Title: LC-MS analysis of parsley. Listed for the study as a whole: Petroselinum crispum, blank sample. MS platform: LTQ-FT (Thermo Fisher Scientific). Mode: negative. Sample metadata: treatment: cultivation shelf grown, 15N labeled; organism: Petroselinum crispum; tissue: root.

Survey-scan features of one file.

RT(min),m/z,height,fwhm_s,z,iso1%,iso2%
9.45,559.9105,2.1e4,12,-,-,-
9.52,614.1892,1.3e4,16,-,-,-
9.68,690.9543,1.6e4,20,-,-,-
9.72,274.9626,1.4e4,44,-,-,-
9.76,616.3998,3.1e4,48,-,-,-
9.76,1072.8243,2.3e4,37,-,-,-
9.76,775.8727,1.9e4,42,2,50,-
9.76,603.9015,1.5e4,35,-,-,-
9.76,845.1949,1.3e4,39,1,62,-
9.76,900.3531,1.2e4,23,-,-,-
9.80,773.3740,4.3e4,46,-,-,-
9.80,957.8438,2.4e4,46,-,-,-
9.80,658.8931,2.4e4,42,-,-,-
9.80,660.3915,2.1e4,39,2,67,-
9.80,504.9223,1.8e4,22,-,-,-
9.80,1003.3352,1.8e4,37,-,-,-
9.80,1035.4973,1.5e4,39,-,-,-
9.80,1111.8192,1.4e4,35,-,-,-
9.80,807.2007,1.4e4,42,-,-,-
9.80,835.5303,1.4e4,30,-,-,-
9.80,542.8973,1.3e4,46,-,-,-
9.80,768.8753,1.2e4,14,-,-,-
9.83,758.8766,4.1e4,39,-,-,-
9.83,929.8485,1.8e4,44,-,-,-
9.83,658.3932,1.6e4,44,-,-,-
9.83,1216.7996,1.6e4,32,-,-,-
9.83,833.3639,1.5e4,35,-,-,-
9.83,505.9155,1.4e4,50,-,-,-
9.83,989.1716,1.1e4,17,-,-,-
9.86,817.8655,3.5e4,44,-,-,-
9.86,1017.8331,3.5e4,37,-,-,-
9.86,1015.8335,3.0e4,32,2,84,-
9.86,645.3954,2.8e4,42,2,128,-
9.86,675.3890,2.1e4,21,-,-,-
9.86,531.4144,2.0e4,13,1,48,-
9.86,922.1817,1.9e4,15,-,-,-
9.86,545.9112,1.9e4,39,-,-,-
9.86,540.8999,1.8e4,50,-,-,-
9.86,1131.8152,1.8e4,27,-,-,-
9.86,600.9030,1.7e4,46,-,-,-
9.86,988.5043,1.4e4,35,-,-,-
9.86,1061.3248,1.2e4,18,-,-,-
9.86,949.8444,1.2e4,39,3,125,-
9.89,830.8645,3.9e4,39,-,-,-
9.89,772.8743,3.6e4,42,-,-,-
9.89,815.8676,3.6e4,39,2,71,-
9.89,874.8567,3.2e4,37,1,49,30
9.89,390.9347,3.0e4,55,-,-,-
9.89,502.4194,2.6e4,46,-,-,-
9.89,1001.8358,2.4e4,35,-,-,-
9.89,797.5367,1.6e4,26,-,-,-
9.89,1160.8105,1.5e4,23,-,-,-
9.89,1025.8335,1.5e4,25,-,-,-
9.89,997.8367,1.4e4,16,3,109,-
9.89,911.8520,1.3e4,37,-,-,-
9.89,1102.4849,1.3e4,25,-,-,-
9.89,1112.8166,1.2e4,19,-,-,-
9.89,701.3868,1.2e4,44,-,-,-
9.89,815.3675,1.2e4,44,-,-,-
9.89,1004.3345,1.2e4,46,2,79,-
9.91,773.8737,4.7e4,44,1,75,-
9.91,958.8428,4.4e4,46,-,-,-
9.91,560.9077,4.4e4,50,-,-,-
9.91,930.8475,3.1e4,37,2,79,-
9.91,987.8388,3.0e4,39,-,-,-
9.91,501.4208,2.7e4,44,-,-,-
9.91,544.9117,2.6e4,32,-,-,-
9.91,589.4037,2.3e4,41,-,-,-
9.91,1188.8053,2.2e4,27,1,51,-
9.91,588.9118,1.8e4,48,-,-,-
9.91,997.5024,1.7e4,29,-,-,-
9.91,932.3465,1.6e4,34,2,127,-
9.91,845.5293,1.5e4,27,-,-,-
9.91,1149.8089,1.5e4,16,-,-,-
9.91,718.3820,1.5e4,35,-,-,-
9.91,1027.1656,1.3e4,20,-,-,-
9.91,883.8551,1.3e4,35,-,-,-
9.91,960.1750,1.3e4,42,-,-,-
9.91,771.8735,1.2e4,39,-,-,-
9.91,912.5181,1.2e4,37,-,-,-
9.94,617.8983,6.3e4,52,-,-,-
9.94,731.3799,5.2e4,46,-,-,-
9.94,845.8617,5.1e4,46,2,75,-
9.94,901.8535,4.9e4,39,2,73,-
9.94,959.8427,4.8e4,39,1,61,41
9.94,843.8631,4.0e4,46,2,92,-
9.94,590.8997,3.8e4,48,-,-,-
9.94,787.3717,3.7e4,44,2,144,-
9.94,732.8777,3.6e4,46,1,54,-
9.94,750.2112,3.4e4,48,-,-,-
9.94,545.4125,3.4e4,42,1,40,-
9.94,659.3926,2.7e4,44,-,-,-
9.94,747.0950,2.7e4,48,-,-,-
9.94,646.3940,2.6e4,32,-,-,-
9.94,748.6500,2.5e4,46,-,-,-
9.94,904.8508,2.2e4,39,-,-,-
9.94,563.8382,2.2e4,50,-,-,-
9.94,644.3959,2.0e4,35,-,-,-
9.94,886.8548,1.9e4,44,2,142,-
9.94,543.9129,1.8e4,46,-,-,-
